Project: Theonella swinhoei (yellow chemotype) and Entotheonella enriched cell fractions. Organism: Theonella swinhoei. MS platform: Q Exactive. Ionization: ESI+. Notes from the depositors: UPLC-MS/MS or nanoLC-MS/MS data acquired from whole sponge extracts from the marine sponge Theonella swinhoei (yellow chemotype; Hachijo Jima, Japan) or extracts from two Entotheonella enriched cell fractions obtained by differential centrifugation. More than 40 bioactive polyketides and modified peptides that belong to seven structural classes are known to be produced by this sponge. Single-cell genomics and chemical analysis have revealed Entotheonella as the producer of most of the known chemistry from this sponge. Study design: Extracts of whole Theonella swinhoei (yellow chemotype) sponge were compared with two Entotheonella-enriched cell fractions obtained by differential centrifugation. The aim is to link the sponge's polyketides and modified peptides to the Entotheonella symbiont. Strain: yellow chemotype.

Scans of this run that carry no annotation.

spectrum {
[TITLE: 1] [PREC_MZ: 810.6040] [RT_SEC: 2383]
[113.060,42]
[115.076,89]
[117.091,100]
[133.086,50]
[149.023,60]
[157.122,30]
[175.133,55]
[197.154,28]
[227.200,67]
[228.205,11]
[233.174,24]
[264.064,12]
[285.009,27]
[299.061,27]
[307.264,18]
[355.069,27]
[359.028,41]
[360.030,12]
}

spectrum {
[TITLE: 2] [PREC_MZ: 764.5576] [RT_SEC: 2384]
[109.102,14]
[113.060,41]
[115.076,91]
[117.091,100]
[129.055,14]
[133.086,45]
[147.065,11]
[149.023,85]
[157.122,21]
[167.034,15]
[175.133,34]
[197.154,55]
[227.200,95]
[285.009,26]
[299.061,15]
[307.263,17]
[355.070,29]
[359.028,33]
}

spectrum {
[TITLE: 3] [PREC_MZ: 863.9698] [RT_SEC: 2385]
[227.201,28]
[233.174,49]
[284.294,17]
[285.009,59]
[286.009,18]
[299.061,45]
[307.263,51]
[323.258,18]
[355.070,100]
[356.070,34]
[357.068,21]
[359.028,92]
[360.029,25]
[361.026,19]
[363.940,27]
[401.224,18]
[416.147,26]
[679.466,17]
}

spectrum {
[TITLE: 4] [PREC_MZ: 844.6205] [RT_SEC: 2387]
[175.133,99]
[227.200,37]
[233.174,53]
[285.009,65]
[299.061,40]
[307.263,59]
[355.070,98]
[356.071,35]
[359.028,100]
[360.029,39]
[416.147,90]
[470.410,63]
[517.178,64]
[561.166,56]
[562.172,29]
[563.379,32]
[679.460,32]
[726.307,39]
}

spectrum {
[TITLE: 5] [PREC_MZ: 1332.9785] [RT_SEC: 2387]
[95.086,7]
[97.065,9]
[99.081,15]
[100.076,8]
[105.034,33]
[113.060,100]
[114.063,8]
[115.076,25]
[117.091,36]
[133.086,18]
[167.055,12]
[173.059,12]
[175.133,7]
[195.084,9]
[225.043,9]
[239.094,9]
[299.061,22]
[430.216,8]
}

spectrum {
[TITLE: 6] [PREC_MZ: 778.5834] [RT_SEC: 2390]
[175.133,100]
[223.063,19]
[225.043,21]
[233.174,50]
[285.009,55]
[299.061,55]
[307.263,34]
[355.070,87]
[356.070,31]
[359.028,74]
[360.029,22]
[447.292,20]
[449.339,23]
[505.334,22]
[563.377,23]
[621.419,28]
[679.460,26]
[737.503,27]
}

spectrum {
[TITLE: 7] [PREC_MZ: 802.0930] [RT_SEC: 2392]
[113.060,15]
[115.076,35]
[117.091,36]
[133.086,17]
[149.023,43]
[150.027,12]
[157.122,11]
[175.133,18]
[189.017,9]
[227.201,26]
[285.009,10]
[299.062,9]
[301.141,48]
[307.263,8]
[355.070,13]
[359.028,18]
[413.266,100]
[414.270,20]
}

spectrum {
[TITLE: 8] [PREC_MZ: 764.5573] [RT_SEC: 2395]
[111.045,12]
[113.060,25]
[115.076,67]
[117.091,76]
[129.055,22]
[133.086,27]
[147.065,19]
[149.023,86]
[157.122,19]
[167.034,16]
[175.133,35]
[197.154,57]
[227.201,100]
[233.175,11]
[285.010,13]
[299.062,11]
[355.070,13]
[359.028,18]
}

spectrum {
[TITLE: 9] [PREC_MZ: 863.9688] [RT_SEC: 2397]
[217.159,10]
[227.200,12]
[233.175,18]
[284.294,15]
[285.009,30]
[299.062,30]
[307.263,21]
[355.069,58]
[356.070,22]
[359.028,39]
[360.027,12]
[363.940,15]
[401.224,48]
[402.225,13]
[457.286,13]
[470.411,11]
[471.413,12]
[861.589,100]
}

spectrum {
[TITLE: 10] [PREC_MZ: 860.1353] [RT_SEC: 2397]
[133.086,7]
[149.023,5]
[157.122,4]
[175.133,8]
[199.169,99]
[200.173,43]
[201.175,6]
[227.201,100]
[228.204,55]
[229.207,9]
[285.009,3]
[299.061,3]
[307.263,6]
[355.070,4]
[359.028,8]
[360.029,3]
[470.410,17]
[471.413,5]
}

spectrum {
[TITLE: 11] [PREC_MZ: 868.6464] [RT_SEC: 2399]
[133.086,40]
[149.023,48]
[157.122,46]
[175.133,100]
[195.083,12]
[199.169,14]
[227.201,26]
[233.175,42]
[285.010,19]
[299.062,27]
[307.263,18]
[355.070,27]
[359.028,47]
[360.028,15]
[537.310,26]
[538.314,15]
[621.417,12]
[737.497,12]
}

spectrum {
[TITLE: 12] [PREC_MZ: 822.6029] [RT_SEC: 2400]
[115.076,56]
[117.091,49]
[119.086,13]
[133.086,40]
[149.023,100]
[157.122,16]
[167.034,18]
[175.133,27]
[211.977,16]
[285.009,24]
[299.062,18]
[303.268,13]
[307.263,21]
[323.094,15]
[355.070,34]
[359.028,50]
[360.029,19]
[363.941,14]
}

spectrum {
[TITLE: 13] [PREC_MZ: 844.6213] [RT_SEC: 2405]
[175.133,85]
[199.169,29]
[227.200,39]
[233.174,49]
[285.009,39]
[299.062,39]
[307.263,54]
[311.294,62]
[355.070,58]
[359.028,100]
[360.029,32]
[416.147,67]
[470.411,28]
[621.418,24]
[679.460,25]
[726.306,28]
[737.503,25]
[795.540,24]
}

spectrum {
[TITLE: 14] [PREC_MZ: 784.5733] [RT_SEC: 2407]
[167.034,37]
[168.037,5]
[175.133,8]
[227.200,6]
[233.175,4]
[285.009,3]
[299.062,4]
[301.140,6]
[307.263,4]
[311.294,100]
[312.297,23]
[313.301,3]
[343.192,4]
[355.069,3]
[359.028,8]
[360.028,3]
[397.328,6]
[413.266,5]
}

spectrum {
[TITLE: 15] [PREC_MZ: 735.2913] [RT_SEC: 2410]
[233.175,100]
[234.178,15]
[251.185,9]
[285.009,8]
[291.216,22]
[307.263,10]
[309.227,11]
[349.258,9]
[355.070,11]
[359.028,17]
[367.268,11]
[389.251,10]
[447.293,15]
[505.335,16]
[563.377,17]
[621.418,20]
[679.460,22]
[680.463,9]
}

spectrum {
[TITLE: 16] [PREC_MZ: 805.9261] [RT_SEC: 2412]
[171.005,5]
[175.133,18]
[189.016,7]
[227.201,24]
[233.175,9]
[285.009,8]
[299.062,14]
[301.141,41]
[302.144,15]
[307.263,12]
[355.070,14]
[359.028,20]
[360.029,7]
[361.025,5]
[413.266,100]
[414.270,66]
[415.273,12]
[416.147,12]
}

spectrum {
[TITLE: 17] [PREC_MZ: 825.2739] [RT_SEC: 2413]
[171.138,27]
[175.133,100]
[199.169,43]
[225.185,18]
[227.201,70]
[233.174,45]
[285.009,24]
[299.062,47]
[307.263,46]
[311.293,19]
[355.070,40]
[359.028,90]
[360.028,36]
[361.026,21]
[433.151,25]
[449.339,59]
[450.342,19]
[823.583,17]
}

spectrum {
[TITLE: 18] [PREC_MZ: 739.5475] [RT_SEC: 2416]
[227.200,21]
[233.175,100]
[234.178,15]
[291.216,29]
[299.062,21]
[307.263,11]
[311.294,10]
[349.259,11]
[355.070,11]
[359.028,26]
[389.251,12]
[413.266,17]
[447.293,14]
[505.334,16]
[563.377,18]
[621.419,20]
[679.461,23]
[737.502,48]
}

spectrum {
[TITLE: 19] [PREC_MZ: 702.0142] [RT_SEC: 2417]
[227.200,32]
[233.175,62]
[261.221,13]
[284.295,13]
[291.216,16]
[307.263,23]
[310.310,100]
[311.292,22]
[311.316,15]
[312.296,41]
[355.069,18]
[359.028,24]
[363.940,26]
[447.293,16]
[505.334,15]
[563.378,16]
[621.418,19]
[679.461,19]
}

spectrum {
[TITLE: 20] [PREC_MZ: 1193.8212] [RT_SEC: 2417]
[87.045,2]
[89.060,6]
[95.086,1]
[105.034,5]
[109.101,1]
[113.060,14]
[133.086,3]
[149.023,20]
[150.027,5]
[167.034,2]
[171.005,9]
[173.060,2]
[189.016,13]
[301.141,47]
[302.144,7]
[413.266,100]
[414.269,26]
[415.273,2]
}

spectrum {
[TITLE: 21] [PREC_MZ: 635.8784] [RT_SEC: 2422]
[115.076,26]
[117.091,37]
[149.023,41]
[171.138,17]
[193.966,54]
[211.977,83]
[221.961,29]
[227.201,21]
[239.971,20]
[242.002,24]
[266.958,100]
[267.961,14]
[269.997,16]
[311.294,16]
[323.093,16]
[324.100,16]
[338.132,15]
[379.084,29]
}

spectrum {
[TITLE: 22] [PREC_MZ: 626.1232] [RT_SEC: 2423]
[149.023,63]
[157.122,9]
[167.034,7]
[175.133,19]
[193.966,9]
[211.976,16]
[223.063,8]
[227.200,100]
[238.964,9]
[252.872,10]
[254.889,8]
[285.009,18]
[299.061,13]
[307.099,9]
[351.089,7]
[355.069,19]
[359.028,11]
[383.886,25]
}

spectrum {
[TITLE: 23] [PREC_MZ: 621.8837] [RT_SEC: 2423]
[87.045,16]
[117.091,15]
[165.971,16]
[193.966,77]
[211.976,100]
[212.980,11]
[226.007,14]
[242.002,39]
[244.017,12]
[262.101,15]
[269.997,18]
[285.991,23]
[288.080,14]
[306.090,23]
[307.097,12]
[323.094,34]
[324.100,29]
[338.132,29]
}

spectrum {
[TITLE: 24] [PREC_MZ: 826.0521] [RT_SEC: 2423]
[115.076,4]
[117.091,4]
[149.023,100]
[150.027,6]
[167.034,12]
[238.963,4]
[289.088,8]
[299.000,4]
[307.099,11]
[317.010,14]
[324.979,8]
[341.993,4]
[342.990,16]
[351.089,8]
[411.325,3]
[419.224,4]
[437.105,5]
[523.251,4]
}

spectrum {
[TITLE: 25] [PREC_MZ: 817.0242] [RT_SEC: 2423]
[149.023,75]
[193.966,58]
[211.977,100]
[212.981,13]
[226.008,15]
[242.002,45]
[244.018,13]
[269.997,23]
[285.992,27]
[288.008,15]
[288.080,20]
[305.083,21]
[306.090,32]
[319.011,19]
[323.094,38]
[324.101,33]
[338.132,18]
[344.990,14]
}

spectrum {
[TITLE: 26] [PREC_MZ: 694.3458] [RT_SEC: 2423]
[97.065,19]
[99.081,29]
[115.076,69]
[117.091,100]
[149.023,93]
[157.122,25]
[175.133,37]
[227.200,25]
[252.872,27]
[254.888,22]
[328.904,36]
[355.890,30]
[356.898,36]
[372.893,86]
[373.898,20]
[382.878,41]
[383.885,55]
[502.900,16]
}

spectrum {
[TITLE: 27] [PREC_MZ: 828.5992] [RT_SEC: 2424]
[59.050,2]
[71.086,18]
[105.034,1]
[125.096,1]
[149.023,100]
[150.027,8]
[167.034,13]
}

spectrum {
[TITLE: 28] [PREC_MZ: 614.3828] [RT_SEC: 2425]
[105.034,100]
[149.023,44]
[196.974,17]
[235.027,16]
[249.042,19]
[257.010,15]
[263.057,28]
[307.099,22]
[317.011,15]
[319.011,47]
[321.006,20]
[324.979,14]
[326.980,23]
[337.022,14]
[341.993,14]
[342.990,29]
[344.990,39]
[346.986,16]
}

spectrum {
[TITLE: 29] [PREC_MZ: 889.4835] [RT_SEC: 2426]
[149.023,51]
[252.872,20]
[254.888,19]
[256.945,19]
[265.950,16]
[328.904,36]
[337.002,15]
[354.880,17]
[355.890,29]
[356.898,44]
[372.894,100]
[373.898,22]
[382.878,63]
[383.885,65]
[384.889,16]
[468.016,15]
[485.019,19]
[502.899,25]
}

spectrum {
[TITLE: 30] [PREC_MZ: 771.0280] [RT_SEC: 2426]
[115.076,18]
[117.091,21]
[149.023,100]
[150.027,9]
[175.133,8]
[211.976,15]
[238.963,10]
[289.088,13]
[307.098,22]
[317.010,26]
[319.011,8]
[324.979,18]
[342.990,34]
[344.990,8]
[351.088,21]
[419.224,11]
[437.104,23]
[523.250,10]
}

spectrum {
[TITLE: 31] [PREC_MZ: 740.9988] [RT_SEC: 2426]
[115.076,29]
[117.091,35]
[133.086,9]
[149.023,43]
[157.122,7]
[175.133,14]
[193.966,16]
[211.976,31]
[227.200,8]
[242.002,13]
[308.142,9]
[310.158,8]
[311.294,100]
[312.297,19]
[329.177,23]
[347.187,7]
[413.266,6]
[477.193,9]
}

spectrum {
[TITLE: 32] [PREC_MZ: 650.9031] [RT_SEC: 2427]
[99.081,7]
[105.034,8]
[115.076,14]
[117.091,18]
[149.023,100]
[150.027,9]
[167.034,8]
[171.138,10]
[193.966,10]
[206.003,7]
[211.977,20]
[227.200,12]
[249.992,11]
[252.008,8]
[268.003,8]
[295.997,20]
[306.091,9]
[324.101,7]
}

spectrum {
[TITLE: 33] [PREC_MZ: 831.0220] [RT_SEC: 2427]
[117.091,1]
[121.029,2]
[149.023,100]
[150.027,17]
[151.028,2]
[165.018,1]
[167.034,13]
[168.038,2]
[193.966,2]
[211.977,4]
[221.961,2]
[239.971,1]
[242.002,1]
[266.958,6]
[324.101,1]
[379.084,2]
[443.240,1]
[491.209,1]
}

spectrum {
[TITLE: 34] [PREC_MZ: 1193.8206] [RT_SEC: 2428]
[121.029,1]
[149.023,81]
[150.027,25]
[151.028,6]
[167.034,9]
[168.037,3]
[171.005,10]
[189.016,13]
[190.020,1]
[301.141,44]
[302.144,8]
[413.266,100]
[414.269,25]
[415.273,2]
}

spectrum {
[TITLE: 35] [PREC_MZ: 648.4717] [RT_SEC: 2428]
[97.065,9]
[99.081,15]
[105.034,8]
[113.060,10]
[115.076,29]
[117.091,37]
[149.023,100]
[157.122,7]
[167.034,9]
[175.133,10]
[193.966,7]
[211.977,14]
[227.201,6]
[249.992,12]
[268.002,8]
[283.263,10]
[295.998,15]
[307.100,5]
}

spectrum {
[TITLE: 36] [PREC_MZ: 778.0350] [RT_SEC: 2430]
[149.023,100]
[150.027,10]
[167.034,8]
[211.977,6]
[238.964,5]
[289.088,7]
[307.099,11]
[317.010,12]
[319.011,5]
[324.979,8]
[329.177,12]
[342.990,14]
[347.188,4]
[351.088,10]
[419.224,5]
[437.104,12]
[477.192,4]
[523.251,4]
}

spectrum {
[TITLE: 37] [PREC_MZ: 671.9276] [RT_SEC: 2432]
[97.065,3]
[99.081,5]
[103.076,3]
[105.034,4]
[115.076,9]
[117.091,11]
[149.023,100]
[150.027,7]
[167.034,8]
[175.133,3]
[211.977,4]
[227.201,22]
[228.204,3]
[284.295,10]
[307.099,3]
[317.011,3]
[342.990,4]
[351.088,3]
}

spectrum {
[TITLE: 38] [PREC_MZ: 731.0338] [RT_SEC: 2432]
[211.976,13]
[227.199,17]
[233.175,58]
[266.959,20]
[285.009,14]
[299.061,16]
[307.098,16]
[307.263,17]
[340.394,100]
[341.397,29]
[351.088,14]
[355.070,24]
[359.028,23]
[363.939,14]
[413.265,50]
[458.911,17]
[712.523,16]
[729.502,13]
}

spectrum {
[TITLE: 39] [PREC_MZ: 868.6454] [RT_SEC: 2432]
[149.023,100]
[150.027,5]
[157.122,3]
[167.034,12]
[175.133,5]
[193.966,13]
[211.977,27]
[225.886,2]
[233.175,2]
[267.912,3]
[299.062,2]
[299.901,2]
[311.902,7]
[312.904,2]
[324.101,2]
[337.881,7]
[338.885,2]
[355.891,4]
}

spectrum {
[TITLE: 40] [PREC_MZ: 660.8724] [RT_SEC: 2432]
[97.065,11]
[99.081,14]
[105.034,16]
[115.076,30]
[117.091,41]
[149.023,100]
[150.027,11]
[175.133,13]
[193.966,12]
[211.977,25]
[227.200,21]
[242.002,9]
[271.943,32]
[272.295,10]
[289.954,22]
[315.933,9]
[316.940,12]
[333.944,9]
}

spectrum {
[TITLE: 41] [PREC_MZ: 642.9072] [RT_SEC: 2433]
[105.034,11]
[149.023,10]
[165.971,15]
[193.966,74]
[211.977,100]
[212.980,11]
[226.008,13]
[242.002,24]
[244.018,11]
[262.101,9]
[269.997,17]
[285.991,14]
[288.080,16]
[305.082,8]
[306.090,19]
[323.094,22]
[324.101,19]
[338.132,17]
}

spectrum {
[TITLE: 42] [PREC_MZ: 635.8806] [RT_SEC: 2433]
[149.023,33]
[193.966,50]
[211.977,66]
[221.961,32]
[226.008,12]
[239.971,19]
[242.002,21]
[248.948,11]
[266.958,100]
[267.961,13]
[269.997,13]
[285.992,11]
[306.090,10]
[311.294,24]
[323.094,14]
[324.100,13]
[338.132,15]
[379.084,22]
}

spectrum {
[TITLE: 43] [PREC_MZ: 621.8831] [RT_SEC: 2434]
[105.034,10]
[165.971,14]
[193.966,82]
[211.977,100]
[226.008,20]
[242.002,38]
[244.018,15]
[262.101,15]
[269.997,19]
[278.096,9]
[285.992,22]
[288.081,15]
[305.082,11]
[306.091,20]
[323.094,34]
[324.100,20]
[338.132,29]
[351.089,9]
}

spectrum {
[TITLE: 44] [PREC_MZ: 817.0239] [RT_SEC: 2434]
[149.023,100]
[150.027,17]
[165.971,14]
[193.966,56]
[211.977,95]
[226.008,17]
[242.002,42]
[244.018,14]
[269.997,20]
[285.992,25]
[288.080,17]
[305.083,18]
[306.090,28]
[323.094,33]
[324.101,27]
[338.132,19]
[427.246,18]
[429.261,16]
}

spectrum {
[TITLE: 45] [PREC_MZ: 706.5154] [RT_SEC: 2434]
[99.081,19]
[105.034,8]
[115.076,47]
[117.091,62]
[149.023,100]
[150.027,10]
[157.122,12]
[167.034,7]
[175.133,18]
[197.154,7]
[211.977,9]
[227.200,14]
[316.321,12]
[430.914,17]
[441.029,15]
[458.909,9]
[474.905,15]
[475.911,12]
}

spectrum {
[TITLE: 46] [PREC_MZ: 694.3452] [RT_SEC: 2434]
[115.076,14]
[117.091,18]
[149.023,83]
[236.878,14]
[252.872,30]
[254.889,24]
[256.946,15]
[265.950,17]
[328.904,47]
[337.002,20]
[355.891,33]
[356.899,42]
[372.894,100]
[373.898,22]
[382.878,52]
[383.886,64]
[384.889,14]
[502.900,16]
}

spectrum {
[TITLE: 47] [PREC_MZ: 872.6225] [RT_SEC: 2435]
[69.071,2]
[71.086,19]
[72.090,1]
[74.061,3]
[75.045,1]
[92.071,1]
[105.034,1]
[127.112,1]
[149.023,100]
[150.027,8]
[165.018,2]
[167.034,10]
[193.966,3]
[207.065,2]
[211.977,6]
[235.977,5]
[253.988,2]
[348.102,1]
}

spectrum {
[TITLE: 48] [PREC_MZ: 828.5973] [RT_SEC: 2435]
[59.050,3]
[71.086,20]
[72.090,1]
[89.060,1]
[105.034,1]
[149.023,100]
[150.027,9]
[167.034,12]
[211.977,1]
[266.959,2]
}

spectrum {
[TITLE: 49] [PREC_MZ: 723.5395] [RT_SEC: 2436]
[101.097,3]
[105.034,10]
[108.086,3]
[113.060,3]
[115.076,26]
[117.091,31]
[133.086,3]
[149.023,100]
[150.027,7]
[157.122,7]
[167.034,9]
[175.133,11]
[197.154,5]
[227.200,9]
[233.175,3]
[307.099,4]
[311.294,21]
[342.990,5]
}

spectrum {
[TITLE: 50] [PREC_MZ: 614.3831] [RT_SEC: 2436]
[105.034,100]
[149.023,37]
[196.974,20]
[235.026,16]
[249.042,16]
[257.010,13]
[263.058,28]
[291.089,13]
[307.099,20]
[317.011,17]
[319.011,42]
[321.006,18]
[324.979,15]
[326.980,21]
[337.021,12]
[342.990,25]
[344.990,37]
[346.986,15]
}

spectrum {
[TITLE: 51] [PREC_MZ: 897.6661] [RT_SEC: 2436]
[149.023,24]
[175.133,4]
[181.966,11]
[193.966,5]
[199.977,7]
[211.977,9]
[219.966,5]
[221.961,100]
[222.964,8]
[237.976,5]
[239.971,85]
[240.974,7]
[248.948,4]
[265.950,6]
[266.958,22]
[282.951,5]
[283.962,9]
[413.266,4]
}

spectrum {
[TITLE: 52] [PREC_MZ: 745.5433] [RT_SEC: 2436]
[207.065,29]
[211.976,37]
[227.201,44]
[233.175,72]
[307.100,25]
[311.295,49]
[312.298,57]
[317.010,25]
[320.141,50]
[322.158,100]
[323.165,77]
[324.172,38]
[341.176,70]
[342.990,34]
[359.028,26]
[413.266,51]
[414.272,27]
[601.316,29]
}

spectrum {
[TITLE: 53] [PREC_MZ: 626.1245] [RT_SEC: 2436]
[149.023,100]
[150.027,7]
[175.133,11]
[193.966,24]
[211.976,44]
[212.982,7]
[227.201,79]
[236.165,11]
[238.964,12]
[242.002,13]
[249.956,28]
[306.091,8]
[307.099,12]
[323.094,10]
[324.101,10]
[342.990,7]
[351.089,11]
[383.886,10]
}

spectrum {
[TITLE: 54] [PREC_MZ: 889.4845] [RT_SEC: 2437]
[149.023,99]
[252.872,22]
[254.888,19]
[256.945,20]
[265.950,16]
[328.904,39]
[337.001,15]
[354.880,18]
[355.891,28]
[356.898,43]
[372.894,100]
[373.898,22]
[382.878,63]
[383.885,67]
[384.890,16]
[468.016,17]
[485.019,20]
[502.899,26]
}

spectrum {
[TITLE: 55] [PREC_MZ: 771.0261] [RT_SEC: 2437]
[115.076,26]
[117.091,30]
[149.023,100]
[175.133,14]
[199.169,50]
[200.173,11]
[211.977,15]
[227.200,52]
[228.204,13]
[238.964,12]
[289.088,17]
[307.099,25]
[317.010,27]
[324.979,20]
[342.990,35]
[351.089,22]
[419.224,11]
[437.104,24]
}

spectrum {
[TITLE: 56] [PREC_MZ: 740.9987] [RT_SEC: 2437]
[115.076,48]
[117.091,55]
[149.023,100]
[150.027,13]
[175.133,21]
[193.966,38]
[211.977,80]
[226.008,16]
[227.200,18]
[242.002,35]
[244.018,16]
[308.142,18]
[310.158,16]
[311.294,83]
[323.094,19]
[329.177,50]
[347.188,14]
[477.193,17]
}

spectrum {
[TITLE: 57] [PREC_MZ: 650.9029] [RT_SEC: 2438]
[99.081,6]
[105.034,7]
[115.076,12]
[117.091,15]
[149.023,100]
[150.027,8]
[167.034,7]
[171.138,7]
[193.966,7]
[206.002,6]
[211.976,17]
[227.200,8]
[249.992,8]
[252.007,8]
[268.003,7]
[295.997,19]
[306.091,6]
[324.101,6]
}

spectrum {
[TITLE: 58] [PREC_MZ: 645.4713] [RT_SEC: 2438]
[149.023,27]
[165.971,18]
[193.966,81]
[194.969,17]
[211.976,100]
[212.980,19]
[226.008,14]
[242.002,32]
[262.101,13]
[269.997,20]
[271.001,11]
[285.992,16]
[288.079,17]
[306.090,26]
[307.094,15]
[323.093,28]
[324.100,31]
[338.132,18]
}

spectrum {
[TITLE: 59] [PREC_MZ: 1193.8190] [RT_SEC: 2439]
[149.023,100]
[150.027,32]
[151.028,8]
[167.034,11]
[168.037,4]
[171.005,11]
[189.016,12]
[301.141,42]
[302.144,7]
[413.266,94]
[414.269,22]
[415.273,2]
}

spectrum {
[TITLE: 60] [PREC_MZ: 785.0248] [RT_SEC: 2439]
[115.076,2]
[117.091,3]
[121.029,2]
[149.023,100]
[150.026,15]
[151.028,2]
[167.034,11]
[175.133,1]
[211.977,2]
[307.099,1]
[319.011,1]
[325.182,4]
[342.990,2]
[343.193,16]
[344.196,4]
[361.203,4]
[491.208,5]
[492.212,1]
}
